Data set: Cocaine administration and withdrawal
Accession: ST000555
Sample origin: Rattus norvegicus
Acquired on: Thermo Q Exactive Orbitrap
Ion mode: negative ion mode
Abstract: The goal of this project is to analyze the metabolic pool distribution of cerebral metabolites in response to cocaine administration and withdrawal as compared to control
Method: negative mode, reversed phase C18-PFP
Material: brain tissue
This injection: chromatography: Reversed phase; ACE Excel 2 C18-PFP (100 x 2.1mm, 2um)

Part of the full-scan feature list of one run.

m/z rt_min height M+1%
988.2 3.86 2.7e4 -
708.5 3.86 1.6e4 -
944.5 3.86 9.9e3 30
999.8 3.86 9.8e3 -
494.2 3.86 8.5e3 -
566.4 3.86 7.6e3 -
558.6 3.86 6.3e3 -
749.0 3.87 3.9e4 6
364.2 3.87 2.4e4 35
708.2 3.87 2.0e4 -
987.6 3.87 1.7e4 -
249.1 3.87 1.1e4 -
927.2 3.87 7.1e3 66
599.1 3.87 2.2e4 9
610.0 3.87 1.4e4 -
998.5 3.87 1.2e4 -
860.3 3.87 1.2e4 -
595.5 3.87 5.8e3 -
363.2 3.87 5.8e3 -
799.4 3.87 5.7e3 -
744.7 3.88 1.8e4 -
813.4 3.88 1.4e4 25
346.2 3.88 1.4e4 17
807.8 3.88 6.4e3 -
570.3 3.88 6.2e3 36
707.9 3.88 6.2e3 -
834.6 3.88 5.6e3 -
749.9 3.88 5.4e3 -
477.4 3.89 3.3e4 30
650.5 3.89 2.7e4 15
499.3 3.89 6.2e3 -
307.1 3.89 5.7e3 25
430.4 3.90 7.5e3 -
795.4 3.91 3.5e4 -
885.1 3.91 2.7e4 23
636.4 3.91 1.7e4 -
411.3 3.91 6.4e3 -
885.2 3.92 3.0e4 20
250.6 3.92 9.4e3 -
269.1 3.92 3.0e4 16
373.3 3.92 1.0e4 -
350.2 3.92 7.1e3 -
787.9 3.92 6.3e3 -
863.8 3.93 3.8e4 14
518.0 3.93 9.1e3 -
228.2 3.93 6.1e3 -
852.8 3.94 1.2e4 42
150.0 3.94 5.7e3 -
907.6 3.95 8.4e3 -
887.5 3.95 5.9e3 -
680.3 3.96 1.9e4 10
907.0 3.96 1.0e4 -
630.2 3.96 6.6e3 -
636.8 3.96 6.3e3 -
436.2 3.96 6.0e3 -
787.3 3.96 2.5e4 -
980.8 3.96 2.2e4 35
991.8 3.96 6.3e3 63
240.1 3.96 5.6e3 -
670.5 3.97 3.7e4 8
838.0 3.97 3.1e4 -
265.1 3.97 1.6e4 22
974.9 3.97 1.6e4 30
731.0 3.97 1.3e4 -
629.6 3.97 1.1e4 -
834.8 3.97 6.0e3 -
584.5 3.97 5.7e3 42
834.2 3.98 1.4e4 40
783.3 3.98 6.1e3 -
242.2 3.99 1.9e4 20
274.2 3.99 1.8e4 19
301.3 4.00 6.2e3 -
444.2 4.00 1.2e4 29
896.4 4.00 9.3e3 51
298.2 4.00 8.9e3 -
350.2 4.01 5.7e3 -
983.0 4.02 8.1e3 -
791.5 4.02 7.6e3 -
850.1 4.02 6.5e3 -
930.5 4.03 3.3e4 31
697.5 4.03 1.6e4 -
309.2 4.03 7.0e3 -
883.5 4.04 3.2e4 67
697.9 4.04 1.4e4 -
766.3 4.04 1.3e4 31
282.2 4.04 6.1e3 -
781.1 4.05 1.9e4 26
806.7 4.05 6.6e3 -
442.4 4.05 1.6e4 29
776.9 4.05 1.5e4 -
332.1 4.06 2.1e4 24
415.3 4.06 7.5e3 -
215.1 4.06 7.1e3 -
940.7 4.06 5.8e3 -
845.4 4.07 2.2e4 -
297.4 4.07 6.9e3 -
469.3 4.07 5.6e3 -
253.1 4.08 1.4e4 25
661.7 4.08 8.4e3 -
377.2 4.08 6.5e3 36
410.2 4.08 2.5e4 26
167.0 4.08 6.2e3 -
155.2 4.09 1.6e4 -
413.4 4.09 6.2e3 -
769.4 4.09 6.2e3 -
154.2 4.09 6.0e3 -
271.3 4.10 1.8e4 23
313.2 4.10 6.8e3 -
593.0 4.11 1.4e4 -
321.2 4.11 1.1e4 -
399.2 4.11 6.4e3 -
531.3 4.11 3.5e4 26
930.2 4.11 8.5e3 -
607.3 4.11 5.9e3 -
571.2 4.11 5.9e3 -
931.7 4.11 5.7e3 -
444.3 4.12 3.0e4 35
355.3 4.12 1.5e4 -
145.0 4.12 9.0e3 -
274.1 4.13 2.9e4 17
906.5 4.13 1.8e4 25
143.1 4.13 1.7e4 -
141.1 4.13 1.4e4 -
870.1 4.13 1.4e4 -
880.7 4.13 1.1e4 -
442.3 4.13 9.8e3 45
879.5 4.13 9.5e3 -
838.8 4.13 8.8e3 -
305.2 4.13 8.0e3 33
793.1 4.13 6.7e3 -
870.5 4.14 3.5e4 -
594.3 4.14 3.3e4 24
907.0 4.14 1.6e4 -
819.3 4.14 1.1e4 -
679.6 4.14 9.7e3 24
782.5 4.14 7.1e3 27
700.7 4.14 6.0e3 -
696.1 4.15 1.1e4 -
197.1 4.15 1.0e4 -
869.7 4.15 9.3e3 -
768.4 4.15 9.0e3 -
294.1 4.15 6.0e3 -
417.2 4.15 8.0e3 -
410.3 4.16 4.3e4 20
432.3 4.16 5.8e3 -
495.3 4.17 8.8e3 42
463.4 4.17 8.6e3 34
127.1 4.17 7.3e3 -
253.1 4.17 6.6e3 -
466.3 4.18 1.1e4 34
250.7 4.18 9.6e3 -
502.3 4.18 6.6e3 38
549.9 4.18 5.5e3 -
314.3 4.19 9.7e3 -
589.3 4.19 9.4e3 48
528.4 4.19 6.7e3 56
791.3 4.19 2.5e4 29
281.2 4.19 1.1e4 -
471.4 4.21 2.7e4 32
493.4 4.21 7.8e3 49
235.2 4.21 5.7e3 -
385.1 4.22 2.9e4 28
974.6 4.22 6.3e3 -
872.6 4.23 1.1e4 -
653.1 4.23 7.8e3 -
871.9 4.23 2.7e4 -
653.8 4.23 9.1e3 -
495.4 4.23 7.8e3 -
307.2 4.23 7.2e3 -
414.3 4.24 3.8e4 34
871.5 4.24 8.2e3 -
310.2 4.25 9.3e3 -
436.4 4.25 7.4e3 -
719.9 4.25 6.5e3 -
224.2 4.26 6.6e3 -
804.1 4.27 4.2e4 -
602.9 4.27 1.9e4 -
413.3 4.27 1.2e4 -
401.2 4.27 7.5e3 33
281.1 4.28 2.6e4 21
434.1 4.30 9.6e3 37
549.4 4.31 3.5e4 35
274.2 4.31 6.4e3 -
471.4 4.31 1.0e4 -
571.4 4.31 6.8e3 -
502.2 4.31 6.2e3 -
347.2 4.32 9.7e3 -
484.5 4.32 6.0e3 31
299.2 4.33 9.3e3 29
251.0 4.33 7.1e3 -
314.1 4.34 1.1e4 -
487.3 4.34 9.9e3 -
404.4 4.34 8.5e3 -
423.3 4.34 2.3e4 31
414.3 4.34 1.3e4 -
397.3 4.34 8.6e3 37
467.3 4.34 7.8e3 28
211.2 4.34 6.4e3 -
442.3 4.34 6.1e3 -
336.2 4.34 6.0e3 -
445.3 4.35 9.6e3 -
227.2 4.35 8.4e3 -
745.1 4.36 1.9e4 -
926.9 4.36 8.0e3 -
410.3 4.38 1.7e4 -
242.1 4.38 1.5e4 29
226.2 4.38 1.4e4 -
351.2 4.38 1.3e4 -
373.3 4.38 5.9e3 -
432.3 4.38 5.5e3 -
252.1 4.38 1.2e4 -
342.1 4.38 6.3e3 -
229.1 4.39 1.7e4 12
142.1 4.40 4.3e4 -
307.2 4.40 4.1e4 12
390.9 4.40 1.5e4 23
413.2 4.40 1.2e4 -
206.2 4.40 9.1e3 -
637.2 4.40 7.2e3 -
347.2 4.41 5.7e3 -
331.3 4.41 1.9e4 18
297.3 4.42 1.6e4 25
346.1 4.42 1.1e4 -
955.3 4.43 1.7e4 -
295.2 4.43 5.5e3 -
235.3 4.46 2.2e4 -
493.3 4.46 1.7e4 -
187.1 4.46 1.5e4 -
188.2 4.46 1.2e4 -
466.3 4.46 1.2e4 -
189.0 4.46 6.9e3 -
970.6 4.46 6.8e3 41
973.2 4.46 6.3e3 -
154.2 4.46 6.2e3 -
550.3 4.46 5.5e3 -
304.2 4.46 1.1e4 32
239.1 4.47 8.1e3 -
355.2 4.48 9.2e3 -
338.3 4.48 6.7e3 -
944.4 4.49 1.3e4 31
943.5 4.49 1.1e4 -
943.9 4.50 1.4e4 24
356.6 4.50 7.9e3 -
954.9 4.50 1.8e4 -
400.5 4.51 6.3e3 -
795.8 4.51 5.9e3 -
493.3 4.52 4.0e4 28
515.2 4.52 2.5e4 25
235.3 4.52 2.5e4 -
598.9 4.52 1.2e4 43
528.3 4.52 8.0e3 -
621.1 4.52 6.4e3 -
908.2 4.52 6.0e3 -
424.3 4.53 3.0e4 -
166.2 4.53 2.4e4 -
355.3 4.53 2.0e4 -
446.3 4.53 7.4e3 -
461.3 4.53 7.2e3 -
439.2 4.53 7.2e3 -
444.2 4.54 2.2e4 30
367.2 4.54 9.3e3 34
392.3 4.54 6.4e3 -
607.5 4.55 6.9e3 -
268.1 4.55 6.1e3 -
341.1 4.56 2.4e4 24
264.3 4.56 8.6e3 -
436.2 4.56 8.2e3 -
761.5 4.57 1.7e4 -
951.7 4.57 1.2e4 54
174.2 4.57 9.4e3 17
952.3 4.57 6.3e3 -
111.1 4.57 5.4e3 -
215.2 4.58 2.0e4 -
211.1 4.58 1.8e4 -
283.3 4.58 8.4e3 -
869.0 4.58 6.9e3 -
403.2 4.59 3.0e4 23
425.2 4.59 8.1e3 -
950.7 4.59 6.9e3 -
250.8 4.60 9.4e3 -
307.2 4.60 8.5e3 -
357.0 4.61 8.1e3 -
476.2 4.61 5.4e3 -
446.3 4.61 6.0e3 -
474.3 4.62 1.3e4 39
262.1 4.62 1.2e4 26
264.2 4.62 6.9e3 -
558.0 4.62 6.7e3 -
388.3 4.62 5.8e3 -
452.3 4.63 1.7e4 31
278.2 4.63 1.2e4 26
366.2 4.63 7.7e3 -
251.1 4.63 7.6e3 -
187.2 4.63 6.8e3 -
580.0 4.63 6.3e3 -
621.5 4.64 2.7e4 42
310.3 4.64 7.5e3 -
291.1 4.64 6.8e3 -
297.1 4.64 6.5e3 -
609.3 4.65 1.8e4 59
588.3 4.65 1.6e4 -
586.3 4.65 1.5e4 -
463.4 4.65 1.0e4 32
631.1 4.65 9.2e3 -
653.2 4.65 6.8e3 43
236.2 4.65 6.3e3 -
329.3 4.65 5.4e3 -
299.3 4.66 3.1e4 17
587.0 4.66 2.7e4 -
227.2 4.66 1.1e4 -
149.1 4.66 8.6e3 -
221.1 4.66 8.3e3 -
338.2 4.66 8.3e3 -
505.1 4.66 7.3e3 -
421.2 4.66 6.8e3 -
399.1 4.66 6.7e3 -
398.4 4.66 6.1e3 -
671.3 4.66 6.1e3 -
672.2 4.66 6.0e3 -
349.2 4.66 5.9e3 -
737.6 4.66 5.6e3 -
416.9 4.67 3.3e4 -
439.2 4.67 1.9e4 -
667.3 4.67 1.6e4 44
689.4 4.67 9.1e3 -
522.7 4.67 8.0e3 -
773.2 4.67 7.9e3 -
626.5 4.67 5.8e3 -
523.9 4.67 5.6e3 -
523.1 4.67 7.6e3 -
628.5 4.67 5.6e3 -
901.4 4.67 5.5e3 -
566.2 4.67 5.4e3 -
375.0 4.68 1.0e4 -
545.3 4.68 6.7e3 -
414.3 4.68 6.4e3 -
356.6 4.70 1.1e4 -
424.4 4.70 9.7e3 -
334.6 4.70 9.3e3 -
444.3 4.70 6.4e3 -
101.0 4.71 1.0e4 -
335.3 4.71 4.1e4 23
167.0 4.71 1.2e4 -
269.1 4.71 8.5e3 -
448.3 4.71 6.7e3 -
371.1 4.71 5.5e3 -
364.2 4.72 3.2e4 25
447.8 4.72 1.1e4 -
992.3 4.72 7.4e3 -
440.9 4.72 6.9e3 -
250.3 4.72 5.6e3 -
357.1 4.73 2.3e4 21
271.2 4.73 1.3e4 24
339.2 4.73 8.4e3 -
315.2 4.73 7.6e3 -
272.8 4.74 9.4e3 -
401.0 4.74 9.2e3 -
206.9 4.74 7.0e3 -
440.5 4.75 8.4e3 -
301.2 4.76 9.9e3 26
484.6 4.76 6.6e3 -
425.2 4.78 1.8e4 28
213.2 4.78 1.8e4 16
303.1 4.78 1.5e4 28
356.2 4.78 1.3e4 -
193.2 4.78 8.0e3 -
250.8 4.79 1.2e4 -
281.2 4.79 1.1e4 -
287.0 4.79 7.4e3 -
360.3 4.80 1.0e4 -
264.9 4.80 6.6e3 -
359.3 4.81 2.5e4 -
227.2 4.81 1.8e4 -
374.3 4.82 2.3e4 -
348.0 4.82 1.8e4 -
350.1 4.82 8.6e3 -
502.3 4.82 7.1e3 40
463.7 4.82 6.6e3 -
506.0 4.82 1.4e4 44
527.6 4.82 8.1e3 -
406.3 4.83 1.2e4 41
317.2 4.83 1.2e4 -
356.6 4.83 9.3e3 -
477.3 4.83 8.3e3 49
209.1 4.83 8.1e3 -
842.3 4.83 5.8e3 -
428.3 4.83 5.7e3 -
405.3 4.84 2.1e4 -
427.3 4.84 8.5e3 -
327.2 4.84 8.3e3 -
172.1 4.84 6.8e3 -
345.4 4.85 2.9e4 -
344.5 4.85 2.4e4 -
343.5 4.85 1.6e4 -
341.4 4.85 7.6e3 -
367.4 4.85 6.4e3 -
156.1 4.86 4.1e4 -
861.4 4.86 1.6e4 -
325.3 4.86 1.3e4 -
441.2 4.86 9.9e3 46
